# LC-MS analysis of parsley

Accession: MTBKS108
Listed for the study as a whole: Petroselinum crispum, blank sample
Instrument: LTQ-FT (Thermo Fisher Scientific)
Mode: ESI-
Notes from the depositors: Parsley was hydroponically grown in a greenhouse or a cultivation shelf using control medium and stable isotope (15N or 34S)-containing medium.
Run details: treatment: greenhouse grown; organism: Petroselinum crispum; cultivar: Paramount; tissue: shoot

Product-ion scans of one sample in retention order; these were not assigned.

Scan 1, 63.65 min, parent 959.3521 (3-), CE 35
strong (>30%): 389.340 545.223 915.370 925.467 937.182 940.955
medium (5-30%): 353.887 437.236 556.395 587.195 751.196 808.985 843.103 848.524 869.207 923.702 927.814 936.315

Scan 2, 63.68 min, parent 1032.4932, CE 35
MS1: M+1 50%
strong (>30%): 306.013 307.117 971.249 997.524 1015.400
medium (5-30%): 348.266 689.567 698.058 723.339 783.569 904.204 904.844 919.296 953.052 970.223 989.386 996.563 1014.431

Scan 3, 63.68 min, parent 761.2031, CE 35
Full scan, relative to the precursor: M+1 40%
strong (>30%): 427.242 571.146 573.212 615.186 617.118 655.249 717.217
medium (5-30%): 409.294 451.154 453.186 469.151 509.192 585.303 659.085 714.681 738.955 743.275
weak (<5%): 471.159

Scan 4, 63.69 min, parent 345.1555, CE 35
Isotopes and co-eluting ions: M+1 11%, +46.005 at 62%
strong (>30%): 160.983 182.985 281.016 300.978 327.120
medium (5-30%): 101.072 113.100 142.948 215.089 256.786 309.214
weak (<5%): 223.205 265.188 283.730 299.201 311.247 317.364 328.101

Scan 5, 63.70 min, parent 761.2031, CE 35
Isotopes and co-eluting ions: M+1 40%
strong (>30%): 427.187 428.205 572.237 573.474 574.270 616.167 617.996
medium (5-30%): 409.321 410.233 510.246 571.235 586.362 598.244 615.103 656.305 660.039 717.496 718.257

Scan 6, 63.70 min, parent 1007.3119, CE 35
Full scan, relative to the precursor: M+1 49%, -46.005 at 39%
strong (>30%): 545.158 563.615 745.185 811.362 816.941 830.562 887.177 925.561 989.910
medium (5-30%): 587.154 839.155 852.483 919.768 929.506 963.387 975.634 986.982 989.274

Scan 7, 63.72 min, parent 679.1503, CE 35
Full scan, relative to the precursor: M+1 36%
strong (>30%): 635.201
weak (<5%): 331.979 497.356 517.817 522.852 561.891 576.453 587.350 591.326 617.431 618.800 621.044 633.008 633.831 647.033 651.729

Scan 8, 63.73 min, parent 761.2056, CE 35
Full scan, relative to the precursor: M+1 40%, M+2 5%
strong (>30%): 427.326 428.300 571.400 572.120 574.282 616.156 656.213 718.282
medium (5-30%): 409.235 410.304 453.295 509.089 510.321 573.272 615.279 618.068 715.526 717.382

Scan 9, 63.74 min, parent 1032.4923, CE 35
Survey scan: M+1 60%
strong (>30%): 308.323 972.478 980.406 998.497 1016.332
medium (5-30%): 306.135 307.079 358.306 557.092 562.427 595.003 716.869 761.351 773.174 905.572 954.595 974.387 979.278

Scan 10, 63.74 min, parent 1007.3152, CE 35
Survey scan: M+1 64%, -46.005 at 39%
strong (>30%): 432.090 551.444 609.224 642.220 698.977 708.072 861.524 919.297 943.941 944.699 947.701 962.716 986.983 988.147 989.520 1000.880
medium (5-30%): 493.373 676.693

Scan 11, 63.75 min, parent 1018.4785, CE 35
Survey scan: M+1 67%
strong (>30%): 397.279 544.914 546.595 884.790 928.548 937.696 953.459 974.557 1001.680
medium (5-30%): 419.399 834.158

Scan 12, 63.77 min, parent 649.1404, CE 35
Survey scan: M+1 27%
strong (>30%): 605.295
weak (<5%): 513.304 543.796 547.188 586.193 587.402 588.239 588.991 603.344 606.990 616.351 617.080 630.578 631.321

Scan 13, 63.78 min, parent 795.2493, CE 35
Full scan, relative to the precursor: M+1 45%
strong (>30%): 751.307
medium (5-30%): 731.119
weak (<5%): 243.240 538.159 545.380 563.165 571.066 581.982 583.546 587.405 730.513 732.185 734.227 735.555 739.287 749.303 758.659 777.621

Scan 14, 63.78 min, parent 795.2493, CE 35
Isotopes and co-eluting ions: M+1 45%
strong (>30%): 752.188
medium (5-30%): 564.291 736.284 751.243 778.448
weak (<5%): 395.105 428.964 545.901 568.267 605.740 628.460 676.217 694.190 703.456 728.614 732.361 737.977 777.663

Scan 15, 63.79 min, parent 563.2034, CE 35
strong (>30%): 269.041 339.162
medium (5-30%): 431.262
weak (<5%): 311.074 413.135 418.346 443.171

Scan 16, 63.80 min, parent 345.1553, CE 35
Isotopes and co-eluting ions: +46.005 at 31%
strong (>30%): 160.847 183.164 327.214
medium (5-30%): 113.038 158.953 280.965 283.053 299.191 301.211
weak (<5%): 124.925 138.932 142.979 147.174 180.050 225.079 235.160 285.045 317.115

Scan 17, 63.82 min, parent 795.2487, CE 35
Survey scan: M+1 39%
strong (>30%): 751.263
weak (<5%): 545.401 563.131 587.108 708.444 712.565 730.975 744.012 749.723 776.521 777.337

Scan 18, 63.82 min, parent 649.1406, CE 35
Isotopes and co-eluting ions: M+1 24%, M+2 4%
strong (>30%): 605.133
weak (<5%): 501.909 568.670 586.270 587.821 588.549 589.426 602.725 607.043 612.312 613.186 626.886 630.307

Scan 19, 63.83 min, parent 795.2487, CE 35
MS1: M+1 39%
strong (>30%): 752.386
medium (5-30%): 651.012 731.973 751.736 773.868 777.472 778.375
weak (<5%): 305.241 465.347 563.087 589.688 673.358 675.304 700.267 710.304 712.073 732.890 759.801

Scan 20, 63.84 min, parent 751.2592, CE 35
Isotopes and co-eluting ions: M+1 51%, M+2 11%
strong (>30%): 269.030 619.253
medium (5-30%): 443.229 545.158 563.252 587.292 601.230 728.655
weak (<5%): 268.072 311.225 605.255 617.187 687.016 704.599 706.534 707.629 729.352 733.291

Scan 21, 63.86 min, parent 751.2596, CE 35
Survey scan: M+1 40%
strong (>30%): 269.004 619.283
medium (5-30%): 443.109 545.115 563.262 587.129 601.251 728.745
weak (<5%): 311.045 605.259 617.298 704.791 705.854 707.597 733.295

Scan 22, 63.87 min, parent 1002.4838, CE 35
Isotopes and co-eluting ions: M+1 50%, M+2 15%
strong (>30%): 306.140
medium (5-30%): 984.153
weak (<5%): 603.690 604.996 631.352 699.378 764.307 787.430 832.425 840.480 857.156 872.108 922.120 940.499 941.425 958.395

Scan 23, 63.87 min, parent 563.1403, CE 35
strong (>30%): 269.074 339.156
medium (5-30%): 311.181 418.314 431.212
weak (<5%): 371.127 413.291 443.114 460.204 516.676

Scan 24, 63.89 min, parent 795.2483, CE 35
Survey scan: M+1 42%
strong (>30%): 753.318
medium (5-30%): 545.155 563.442 587.175 605.221 779.202
weak (<5%): 453.236 549.469 569.247 600.413 611.560 630.974 633.286 707.171 739.604 751.852 755.145 761.359

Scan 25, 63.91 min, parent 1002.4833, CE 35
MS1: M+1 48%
strong (>30%): 306.076
medium (5-30%): 288.061 940.524 984.263
weak (<5%): 922.526

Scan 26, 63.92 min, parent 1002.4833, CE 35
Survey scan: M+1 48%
strong (>30%): 306.148
medium (5-30%): 307.209 984.217 985.340
weak (<5%): 288.110 661.535 799.535 837.871 916.556 941.757 943.567 956.450 958.692 959.380 966.814 967.670 976.002

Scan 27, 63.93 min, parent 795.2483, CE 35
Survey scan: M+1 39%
strong (>30%): 753.280
medium (5-30%): 545.265 563.258 587.314 605.247 731.233 751.576 752.558 779.529
weak (<5%): 476.384 570.146 663.176 666.733 719.525 732.097 733.247 745.986 750.833

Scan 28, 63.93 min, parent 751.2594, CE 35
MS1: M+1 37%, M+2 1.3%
strong (>30%): 269.079 270.052 620.229
medium (5-30%): 443.159 545.110 546.184 564.113 619.255
weak (<5%): 311.182 444.029 526.054 563.150 587.283 588.089 601.279 602.289 705.833 729.413

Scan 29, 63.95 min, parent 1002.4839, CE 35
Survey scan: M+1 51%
strong (>30%): 306.137 307.150
medium (5-30%): 288.305 941.524 984.950 985.583
weak (<5%): 288.911 538.137 549.276 587.235 599.520 677.234 760.783 916.461 927.081 940.571 959.013 977.769

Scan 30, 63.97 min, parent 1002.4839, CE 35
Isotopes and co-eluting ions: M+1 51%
strong (>30%): 306.182 307.179 308.141 986.309
medium (5-30%): 289.947 800.276 865.271 939.979 942.352 978.764
weak (<5%): 398.170 725.944 922.071 929.084 932.135 943.000 944.252 984.530

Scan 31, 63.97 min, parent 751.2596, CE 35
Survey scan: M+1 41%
strong (>30%): 269.069 619.234 620.359
medium (5-30%): 270.036 311.057 443.186 545.275 546.293 563.260
weak (<5%): 268.016 283.011 413.367 444.210 564.315 588.023 601.439 602.423

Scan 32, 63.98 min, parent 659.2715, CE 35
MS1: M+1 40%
strong (>30%): 583.220 627.268
medium (5-30%): 261.204
weak (<5%): 244.124 246.165 259.118 315.042 323.177 337.122 359.217 451.341 494.462 565.326 609.253 614.546 615.401 637.151 641.077

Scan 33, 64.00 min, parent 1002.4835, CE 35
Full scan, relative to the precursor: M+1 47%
strong (>30%): 306.127 307.100 308.092 942.510 986.405
medium (5-30%): 917.864 974.689 985.677
weak (<5%): 422.371 429.053 484.924 583.688 726.031 736.677 816.571 862.645 957.793 960.148

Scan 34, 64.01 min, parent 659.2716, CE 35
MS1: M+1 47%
strong (>30%): 583.338 627.237
medium (5-30%): 615.114
weak (<5%): 244.139 259.211 261.251 314.944 336.806 338.183 402.270 430.244 451.258 539.213 565.157 575.006 613.190 637.198 641.144

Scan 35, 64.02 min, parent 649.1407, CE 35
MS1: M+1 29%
strong (>30%): 606.138
medium (5-30%): 519.190 589.424 595.398 603.518 605.501 606.755 617.227 632.297
weak (<5%): 314.011 336.108 407.425 525.330 565.642 590.234 611.615 629.358 632.964

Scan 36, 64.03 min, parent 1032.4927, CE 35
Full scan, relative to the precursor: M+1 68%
strong (>30%): 306.086 970.425 995.928 1014.251
medium (5-30%): 288.148 502.474 588.471 840.513 865.319 874.358 903.021 903.652 952.988 978.537 988.413 996.751 1000.645 1012.164

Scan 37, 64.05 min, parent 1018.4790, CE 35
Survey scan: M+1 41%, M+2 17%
strong (>30%): 763.924 878.175 933.889 999.907
medium (5-30%): 316.988 557.267 560.973 721.154 913.139 956.499 974.447

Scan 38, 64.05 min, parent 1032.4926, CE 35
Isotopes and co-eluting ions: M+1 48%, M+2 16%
strong (>30%): 306.131 970.512 988.275 1014.322
medium (5-30%): 374.101 545.363 697.180 759.339 819.222 841.525 901.258 903.393 971.908 996.361 1000.310
weak (<5%): 639.443 832.798 908.362

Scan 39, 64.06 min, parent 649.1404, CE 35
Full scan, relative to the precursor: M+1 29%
strong (>30%): 606.213
medium (5-30%): 566.469 604.819 629.020 631.414 632.152
weak (<5%): 314.189 382.330 464.060 554.591 561.039 573.320 596.253 603.774 608.016 614.305 617.312 618.293

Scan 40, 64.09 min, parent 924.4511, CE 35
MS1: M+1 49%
strong (>30%): 325.223 819.400 837.478 906.335
medium (5-30%): 307.292 308.190 543.300 561.376 587.203 674.219 793.486 863.491 880.341
weak (<5%): 291.191 544.498 648.408 692.258 776.363

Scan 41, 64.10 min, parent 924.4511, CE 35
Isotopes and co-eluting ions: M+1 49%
strong (>30%): 325.143 820.444 838.384 907.308
medium (5-30%): 308.056 326.300 543.329 544.295 562.262 675.371 693.337 794.300 819.755 837.534 864.326 881.369
weak (<5%): 309.238 588.401

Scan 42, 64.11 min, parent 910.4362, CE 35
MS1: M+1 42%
strong (>30%): 795.417
medium (5-30%): 458.192 476.093 823.323 866.303
weak (<5%): 366.357 563.237 708.341 892.139

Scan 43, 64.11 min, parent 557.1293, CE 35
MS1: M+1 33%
strong (>30%): 513.117
weak (<5%): 349.135 399.033 471.076 495.232 539.359

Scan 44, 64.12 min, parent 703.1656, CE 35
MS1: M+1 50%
strong (>30%): 658.987
medium (5-30%): 615.302 617.088
weak (<5%): 451.103 559.342 659.603 672.573 684.738

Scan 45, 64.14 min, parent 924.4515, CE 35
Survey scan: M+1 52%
strong (>30%): 325.253 819.351 837.463 906.374
medium (5-30%): 307.172 308.247 543.304 561.321 587.287 674.236 692.299 793.548 863.375 880.408
weak (<5%): 544.334 569.277 710.387 762.411

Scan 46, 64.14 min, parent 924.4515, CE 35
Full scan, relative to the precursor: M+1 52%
strong (>30%): 325.168 820.467 838.491 907.289
medium (5-30%): 307.275 308.213 326.289 543.183 544.289 561.251 562.407 794.446 819.618 837.539 864.448 881.410 906.465
weak (<5%): 545.346

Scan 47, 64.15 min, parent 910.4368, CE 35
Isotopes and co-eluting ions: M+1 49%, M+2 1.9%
strong (>30%): 795.305
medium (5-30%): 458.326 476.317 823.344 866.303
weak (<5%): 563.391 708.220 779.379 892.332

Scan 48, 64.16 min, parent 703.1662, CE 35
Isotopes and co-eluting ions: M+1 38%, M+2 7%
strong (>30%): 659.043
medium (5-30%): 451.263 617.018
weak (<5%): 559.380 615.321 656.986 658.019 672.476

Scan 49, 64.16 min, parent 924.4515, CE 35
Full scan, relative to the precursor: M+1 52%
strong (>30%): 821.276 839.402 908.324
medium (5-30%): 308.271 325.213 326.255 327.246 543.273 544.286 545.330 694.186 794.929 838.494 882.498
weak (<5%): 309.287 563.405 795.587 865.451

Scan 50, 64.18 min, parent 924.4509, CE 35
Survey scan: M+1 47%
strong (>30%): 821.478 838.598 839.390 908.348
medium (5-30%): 308.263 309.257 325.207 326.259 327.307 544.290 545.357 795.492 820.612 837.430 865.338 881.624 882.427 907.246

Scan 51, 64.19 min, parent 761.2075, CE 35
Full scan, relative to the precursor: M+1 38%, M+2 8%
strong (>30%): 427.286 571.134 573.307 615.176 617.155
medium (5-30%): 409.244 451.285 453.143 469.141 491.259 509.240 655.251 659.102 717.166
weak (<5%): 495.279 553.164 699.287 742.703

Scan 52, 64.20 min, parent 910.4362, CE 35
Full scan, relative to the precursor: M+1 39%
strong (>30%): 795.758 796.474
medium (5-30%): 458.257 459.270 477.299 709.302 824.230 867.473
weak (<5%): 314.133 476.411 563.374 564.459 779.994 850.519 893.402

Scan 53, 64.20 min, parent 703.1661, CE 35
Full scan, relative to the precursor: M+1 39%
strong (>30%): 660.034
medium (5-30%): 452.341 618.122 659.359
weak (<5%): 229.255 451.250 533.159 557.026 559.171 603.418 616.044 640.649 645.422 657.426 671.274 672.385 673.028 685.202

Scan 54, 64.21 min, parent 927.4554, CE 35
strong (>30%): 822.509 840.478 883.376 909.341
medium (5-30%): 325.263 326.375 327.349 328.222 544.729 545.342 546.404 563.578 796.426 821.343 838.491 839.629 866.460 910.203

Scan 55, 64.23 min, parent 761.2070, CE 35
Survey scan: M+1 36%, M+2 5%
strong (>30%): 427.266 571.127 573.174 615.198 617.031
medium (5-30%): 409.271 451.249 453.114 469.233 509.234 655.267 659.151 699.183 717.136
weak (<5%): 425.210 471.105 495.288 715.643

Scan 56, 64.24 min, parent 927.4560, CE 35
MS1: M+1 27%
strong (>30%): 822.376 839.755 840.474 909.319
medium (5-30%): 308.294 325.189 326.257 327.329 328.271 545.272 546.270 779.385 795.337 796.326 821.347 866.432 883.375 908.357

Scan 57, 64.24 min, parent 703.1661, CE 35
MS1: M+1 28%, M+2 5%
strong (>30%): 660.176
medium (5-30%): 452.275 659.222
weak (<5%): 451.179 495.208 560.423 594.174 616.308 618.005 657.132 671.471 685.390

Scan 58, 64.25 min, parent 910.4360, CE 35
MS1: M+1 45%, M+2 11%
strong (>30%): 795.745 796.515
medium (5-30%): 458.236 459.312 476.314 824.422 867.455
weak (<5%): 477.356 563.594 661.229 709.369 721.401 780.413 808.457 823.078 850.250 893.118 893.799

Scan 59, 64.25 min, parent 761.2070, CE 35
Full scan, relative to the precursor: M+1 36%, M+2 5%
strong (>30%): 427.128 428.126 572.151 574.184 615.314 616.155 618.197 656.264 718.285
medium (5-30%): 409.219 410.231 451.277 452.224 509.401 571.164 573.268 617.089 655.341

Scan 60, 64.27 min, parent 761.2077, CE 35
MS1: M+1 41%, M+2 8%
strong (>30%): 427.092 428.289 572.106 573.312 574.322 615.427 616.299 618.220 718.243
medium (5-30%): 410.453 454.230 469.423 492.279 510.115 571.001 656.215 700.161 715.407

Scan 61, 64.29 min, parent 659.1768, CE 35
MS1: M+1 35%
strong (>30%): 451.157 615.232
medium (5-30%): 391.231 495.213 583.351 627.212
weak (<5%): 261.178 453.285 497.369 513.117 515.159 557.407 565.391 582.497 609.443 614.518 640.290 641.441

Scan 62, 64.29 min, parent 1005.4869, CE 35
strong (>30%): 306.044 307.136 308.145 987.369
medium (5-30%): 309.332 604.974 704.054 789.661 793.465 794.098 868.477 899.123 922.418 939.435 943.266 960.929 985.778 986.603

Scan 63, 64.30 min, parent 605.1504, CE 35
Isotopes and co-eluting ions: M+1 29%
strong (>30%): 269.071 270.129 474.278 546.333 564.156
medium (5-30%): 444.120 473.382 545.549 562.536 563.409 587.661
weak (<5%): 311.119 443.177 456.274 500.120 534.265 570.415 588.541

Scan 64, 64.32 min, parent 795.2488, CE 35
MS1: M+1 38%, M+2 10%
strong (>30%): 751.214
medium (5-30%): 730.991
weak (<5%): 458.976 482.814 525.266 562.978 587.252 631.461 705.614 707.242 708.188 726.779 734.286 737.352 748.835 768.026 777.096 782.040

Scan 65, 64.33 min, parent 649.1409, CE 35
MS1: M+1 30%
strong (>30%): 605.186
weak (<5%): 269.056 383.064 507.326 586.729 607.229 612.451 613.224 630.361 631.279

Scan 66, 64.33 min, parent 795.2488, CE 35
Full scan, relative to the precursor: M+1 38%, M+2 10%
strong (>30%): 752.262
medium (5-30%): 465.254 563.322 588.051 731.419 732.095 751.603 777.017
weak (<5%): 539.850 551.264 554.319 589.087 661.683 702.239 717.600 753.833 778.178 786.908

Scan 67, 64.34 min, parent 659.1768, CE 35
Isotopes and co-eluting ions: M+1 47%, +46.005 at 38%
strong (>30%): 451.238 615.253
medium (5-30%): 495.186 513.105 583.224 627.300
weak (<5%): 331.180 391.081 555.246 582.241 591.431 612.921 614.321 623.304 626.162 637.150 640.322 641.246

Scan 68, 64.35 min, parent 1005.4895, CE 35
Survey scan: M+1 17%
strong (>30%): 306.241 307.083 308.134 987.500
medium (5-30%): 309.062 605.229 696.392 744.146 758.663 780.926 816.393 913.530 943.712 944.674 961.676 966.257 985.347 986.141

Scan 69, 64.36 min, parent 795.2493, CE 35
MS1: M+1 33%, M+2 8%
strong (>30%): 751.450
medium (5-30%): 731.089 750.818
weak (<5%): 260.304 545.443 563.065 618.289 631.387 632.470 648.991 672.639 709.187 721.487 749.142 759.259 764.257 777.207 791.407

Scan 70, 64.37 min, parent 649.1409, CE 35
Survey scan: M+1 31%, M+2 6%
strong (>30%): 605.119
medium (5-30%): 631.336
weak (<5%): 313.027 471.159 485.196 525.458 541.282 546.356 547.097 568.239 590.399 595.605 598.110 603.327 606.092 621.492 626.552 630.203

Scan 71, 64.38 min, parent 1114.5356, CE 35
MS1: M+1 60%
strong (>30%): 1009.427 1027.472 1096.362
medium (5-30%): 325.261 705.351 723.408 749.350 836.247 854.531 983.404 1053.228 1070.552 1095.711
weak (<5%): 706.416 900.471 952.638 966.486 995.486

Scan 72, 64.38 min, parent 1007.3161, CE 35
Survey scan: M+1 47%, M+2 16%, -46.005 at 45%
strong (>30%): 545.253 563.249
medium (5-30%): 308.037 590.481 661.277 674.723 737.484 745.537 829.087 906.167 911.011 945.374 960.824 962.398 963.179 969.434 987.258 990.135

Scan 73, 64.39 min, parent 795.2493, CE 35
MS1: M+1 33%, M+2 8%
strong (>30%): 752.203
medium (5-30%): 487.517 545.236 620.773 720.156 732.126 751.511 777.241 778.511
weak (<5%): 470.393 477.978 490.075 588.263 629.660 707.976 709.303 727.941 750.567

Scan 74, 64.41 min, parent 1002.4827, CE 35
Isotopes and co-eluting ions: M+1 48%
strong (>30%): 306.162
medium (5-30%): 288.178 940.401 984.405
weak (<5%): 500.388 695.557 873.436
